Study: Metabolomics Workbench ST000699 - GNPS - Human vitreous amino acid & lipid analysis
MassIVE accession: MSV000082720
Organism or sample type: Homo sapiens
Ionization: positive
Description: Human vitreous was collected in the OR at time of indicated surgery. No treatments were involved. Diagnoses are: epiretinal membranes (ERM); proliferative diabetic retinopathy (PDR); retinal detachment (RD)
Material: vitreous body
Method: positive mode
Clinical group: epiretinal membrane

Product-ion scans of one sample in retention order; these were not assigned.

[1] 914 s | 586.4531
large (over 50%): 88.1129	586.4544 | medium (15 to 50%): 425.3631 | small (up to 15%): 327.2539	355.2821	383.3206	397.2939	413.2650	551.4991	569.4247

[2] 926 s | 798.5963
large (over 50%): 391.2836 | medium (15 to 50%): 149.0231 | small (up to 15%): 167.0339	279.1577	798.5888

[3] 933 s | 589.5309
large (over 50%): 589.5276 | medium (15 to 50%): 59.0626	413.2747 | small (up to 15%): 88.1123	89.1167	470.3423	507.3333	521.3719	529.1202	529.2501	529.2647

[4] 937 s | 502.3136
large (over 50%): 327.2530	341.2326	502.3180 | medium (15 to 50%): 88.1132	341.2680	355.2831	467.4081	485.3435 | small (up to 15%): 57.0718	127.1126	313.1990	313.2353	313.2641	323.2254	359.2032	441.9651

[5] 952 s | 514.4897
large (over 50%): 88.1130 | medium (15 to 50%): 325.2325	353.2666	355.2865 | small (up to 15%): 102.1293	327.2538	454.1763

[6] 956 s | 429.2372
large (over 50%): 429.2381 | small (up to 15%): 59.0638	88.1121	89.1150	102.1298	103.1341	221.0115	324.9263	324.9835	325.0051	325.0229	342.9630	368.9337	368.9850	369.1167	383.3332	385.0206	386.9937

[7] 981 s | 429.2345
large (over 50%): 429.2388 | small (up to 15%): 59.0636	88.1137	89.1206	102.1276	104.9893	248.8965	295.1938	324.9330	324.9851	346.9855	368.9472	368.9713	368.9847	383.3214	383.3355	385.0129

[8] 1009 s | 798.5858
large (over 50%): 391.2844 | medium (15 to 50%): 149.0231 | small (up to 15%): 167.0334	261.1483	279.1580	798.5869

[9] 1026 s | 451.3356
large (over 50%): 59.0626	102.1285 | medium (15 to 50%): 390.9035 | small (up to 15%): 60.0566	60.0652	256.9634

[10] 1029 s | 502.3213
large (over 50%): 327.2532	341.2322	502.3157 | medium (15 to 50%): 88.1130	341.2671	355.2851	467.4060 | small (up to 15%): 57.0713	127.1105	141.1264	229.1446	299.2218	313.2003	313.2381	313.2717	485.3453

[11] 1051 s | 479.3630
large (over 50%): 88.1131 | medium (15 to 50%): 89.1159

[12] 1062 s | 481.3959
large (over 50%): 88.1130	420.9692	481.3945 | medium (15 to 50%): 89.1161	256.9648	257.0003	275.0137	338.9660	379.0166	413.2655 | small (up to 15%): 262.9824	300.9895	316.8997	318.9966	334.9294	361.0115	376.9869	403.2630

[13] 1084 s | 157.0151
large (over 50%): 98.9756 | medium (15 to 50%): 54.9903	56.9669	95.0625	97.9895	99.0054	99.0209	139.0749 | small (up to 15%): 55.0573	71.9568	72.9382	96.0818	115.0471	116.9864	128.0666	138.9629

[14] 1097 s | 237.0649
large (over 50%): 98.9759	158.9962 | medium (15 to 50%): 159.0314	177.0051 | small (up to 15%): 116.9862	219.0184	219.0542

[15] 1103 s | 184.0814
large (over 50%): 82.9985	101.0091	124.0247 | medium (15 to 50%): 111.0035	142.0360	143.0544	161.0647 | small (up to 15%): 83.9991	119.0192	124.0915	125.0278	143.0185	161.0315	184.0783

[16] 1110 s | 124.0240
large (over 50%): 82.9985	101.0080 | medium (15 to 50%): 64.0173	64.9276	80.0514	105.9531	107.0692	124.0229 | small (up to 15%): 81.0554	109.0727	119.0189
